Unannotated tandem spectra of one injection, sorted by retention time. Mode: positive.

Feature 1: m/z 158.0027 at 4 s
#Mass,Intensity
125.0024,100
106.9918,47
97.0075,45
128.9505,14
55.9348,12
78.9971,9
146.9611,8
135.9452,6
153.9557,4
88.9683,3
125.9608,3
90.9476,3
72.9373,3
107.9503,3

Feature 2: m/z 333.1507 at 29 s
#Mass,Intensity
333.1511,100
227.2005,16
319.3817,14
310.3768,12
135.0026,9
84.9596,8
317.3735,4
232.9276,3
329.8915,3
326.3772,2
318.8746,2
322.9233,2
331.3654,2
294.9298,2

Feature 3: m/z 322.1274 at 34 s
#Mass,Intensity
322.1281,100
319.3809,11
84.9596,11
218.1177,11
277.0942,9
204.1018,9
190.1219,8
310.3771,5
243.0404,4
176.1071,4
250.1069,3
299.9080,3
252.9109,3
190.0850,3

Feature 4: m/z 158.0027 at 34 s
#Mass,Intensity
125.0023,100
97.0075,45
106.9918,45
78.9971,9
128.9505,9
55.9348,9
146.9611,6
135.9451,5
153.9557,3
88.9683,2
125.9608,2
90.9475,2

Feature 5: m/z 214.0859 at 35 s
#Mass,Intensity
214.0861,100
84.9597,18
176.9382,16
204.9331,8
158.9277,8
194.9487,5
102.9701,4
203.0223,2
186.9221,2
126.0547,2
204.0654,2
196.1331,2
120.9807,2
56.9652,1

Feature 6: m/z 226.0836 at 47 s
#Mass,Intensity
226.0845,100
184.9691,86
174.9848,10
203.9382,10
207.9850,7
208.9428,7
90.9765,5
203.0229,5
185.9271,4
185.9690,4
157.0171,3
175.0273,2
84.9596,2
202.9804,2

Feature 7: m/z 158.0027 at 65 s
#Mass,Intensity
125.0024,100
106.9918,47
97.0075,45
78.9971,10
128.9505,8
55.9348,7
146.9611,5
135.9452,4
153.9557,3

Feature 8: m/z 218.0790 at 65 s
#Mass,Intensity
200.1279,100
218.0801,36
194.9433,35
84.9597,32
191.9411,28
200.9463,18
191.0226,11
149.0123,9
173.0120,9
199.9963,9
102.9702,8
200.1647,8
180.9315,8
200.9260,6

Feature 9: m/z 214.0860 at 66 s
#Mass,Intensity
214.0860,100
84.9597,15
176.9382,14
204.9330,7
158.9276,7
194.9486,4
102.9701,3
186.0549,3
203.0224,2
186.9221,2
126.0547,1
120.9805,1
56.9652,1
212.0702,1

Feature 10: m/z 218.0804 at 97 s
#Mass,Intensity
200.1278,100
84.9597,34
194.9434,30
218.0805,30
191.9409,28
200.9465,17
200.1647,12
182.9356,9
180.9312,8
190.0857,8
191.0225,8
149.0119,7
173.0119,7
200.9260,7

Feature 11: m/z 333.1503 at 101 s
#Mass,Intensity
333.1516,100
227.1996,22
135.0025,11
84.9597,5
310.3761,5
331.3686,4
320.8849,4
319.3827,4
330.8921,3
302.8923,3
293.8908,3
329.8966,3
232.9300,3
309.9030,3

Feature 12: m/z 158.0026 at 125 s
#Mass,Intensity
125.0023,100
97.0074,45
106.9918,44
78.9970,9
55.9348,5
128.9504,5
146.9610,3
135.9451,2

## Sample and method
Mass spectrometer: Q Exactive
Study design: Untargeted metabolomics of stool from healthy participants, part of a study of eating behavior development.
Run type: standard
Method: C18 RP-UHPLC, Q Exactive, positive mode
Title: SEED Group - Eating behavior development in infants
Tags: Metabolomics
Accession: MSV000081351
